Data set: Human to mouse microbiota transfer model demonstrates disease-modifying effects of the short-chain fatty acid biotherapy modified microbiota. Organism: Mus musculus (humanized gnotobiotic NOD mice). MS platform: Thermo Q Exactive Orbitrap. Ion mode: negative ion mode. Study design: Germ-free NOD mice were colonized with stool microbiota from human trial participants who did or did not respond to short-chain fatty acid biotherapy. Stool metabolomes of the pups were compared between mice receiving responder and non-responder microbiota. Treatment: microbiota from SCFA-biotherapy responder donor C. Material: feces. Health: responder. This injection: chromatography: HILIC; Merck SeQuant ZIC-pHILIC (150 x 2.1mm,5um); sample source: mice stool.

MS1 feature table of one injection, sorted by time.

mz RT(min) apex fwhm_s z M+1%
263.070 7.66 2.2e6 6 - -
153.056 7.66 2.2e6 7 - -
169.051 7.66 2.2e6 9 - -
145.051 7.66 2.2e6 14 - -
233.103 7.66 2.2e6 5 - -
178.041 7.66 2.1e6 5 - -
429.197 7.66 2.1e6 8 - -
272.136 7.66 2.1e6 5 - -
342.265 7.66 2.1e6 5 - -
365.135 7.66 2.0e6 6 - -
154.062 7.66 2.0e6 6 - -
167.071 7.66 2.0e6 5 - -
345.135 7.66 2.0e6 8 - -
255.087 7.66 2.0e6 8 - -
208.062 7.66 2.0e6 10 - -
212.093 7.66 2.0e6 8 - -
315.143 7.66 1.9e6 5 - -
292.083 7.66 1.9e6 7 - -
284.078 7.66 1.9e6 6 - -
197.093 7.66 1.8e6 7 - -
164.048 7.66 1.8e6 7 - -
281.066 7.66 1.8e6 9 - -
217.108 7.66 1.8e6 9 - -
222.077 7.66 1.8e6 9 - -
393.167 7.66 1.7e6 7 - -
203.083 7.66 1.7e6 9 - -
322.093 7.66 1.7e6 5 - -
339.156 7.66 1.7e6 8 - -
308.114 7.66 1.7e6 8 - -
236.091 7.66 1.7e6 9 - -
365.233 7.66 1.7e6 9 - -
183.030 7.66 1.7e6 8 - -
267.133 7.66 1.7e6 4 - -
180.067 7.66 1.6e6 7 - -
380.135 7.66 1.6e6 5 - -
296.163 7.66 1.6e6 5 - -
279.123 7.66 1.6e6 9 - -
389.124 7.66 1.6e6 18 - -
259.130 7.66 1.6e6 6 - -
413.111 7.66 1.5e6 10 - -
332.124 7.66 1.5e6 8 - -
390.166 7.66 1.5e6 5 - -
162.023 7.66 1.5e6 12 - -
235.082 7.66 1.4e6 8 - -
272.161 7.66 1.4e6 5 - -
377.218 7.66 1.4e6 6 - -
246.098 7.66 1.4e6 6 - -
211.072 7.66 1.3e6 9 - -
183.066 7.66 1.3e6 13 - -
235.061 7.66 1.3e6 13 - -
301.056 7.66 1.3e6 9 - -
300.109 7.66 1.2e6 6 - -
229.144 7.68 2.6e6 7 - -
161.082 7.68 2.6e6 9 - -
258.656 7.68 2.6e6 7 - -
228.051 7.68 2.6e6 5 - -
311.077 7.68 2.5e6 7 - -
204.033 7.68 2.5e6 7 - -
308.077 7.68 2.5e6 7 - -
201.040 7.68 2.5e6 9 - -
263.129 7.68 2.3e6 7 - -
176.037 7.68 2.3e6 7 - -
214.072 7.68 2.2e6 49 - -
128.035 7.68 2.1e6 8 - -
349.202 7.68 2.1e6 8 - -
289.166 7.68 2.1e6 16 - -
290.104 7.68 2.1e6 8 - -
171.066 7.68 2.1e6 4 - -
182.082 7.68 2.0e6 5 - -
247.119 7.68 2.0e6 12 - -
139.040 7.68 1.9e6 7 - -
255.052 7.68 1.9e6 6 - -
137.024 7.68 1.8e6 8 - -
192.067 7.68 1.8e6 10 - -
341.087 7.68 1.8e6 11 - -
123.045 7.68 1.7e6 9 - -
138.020 7.68 1.7e6 7 - -
167.046 7.68 1.7e6 6 - -
170.082 7.68 1.7e6 6 - -
206.046 7.68 1.7e6 5 - -
640.159 7.68 1.6e6 11 - -
223.109 7.68 1.6e6 5 - -
231.087 7.68 1.5e6 5 - -
126.056 7.68 1.5e6 5 - -
259.118 7.68 1.5e6 5 - -
352.103 7.68 1.5e6 6 - -
153.067 7.68 1.4e6 6 - -
467.193 7.68 1.4e6 7 - -
155.035 7.68 1.4e6 9 - -
215.093 7.68 1.4e6 6 - -
396.128 7.68 1.4e6 4 - -
394.113 7.68 1.4e6 8 - -
225.113 7.68 1.3e6 12 - -
367.249 7.68 1.3e6 8 - -
237.088 7.68 1.3e6 8 - -
187.097 7.68 1.3e6 6 - -
230.103 7.68 1.2e6 8 - -
258.098 7.68 1.2e6 8 - -
94.030 7.68 1.0e6 6 - -
328.152 7.69 2.3e6 9 - -
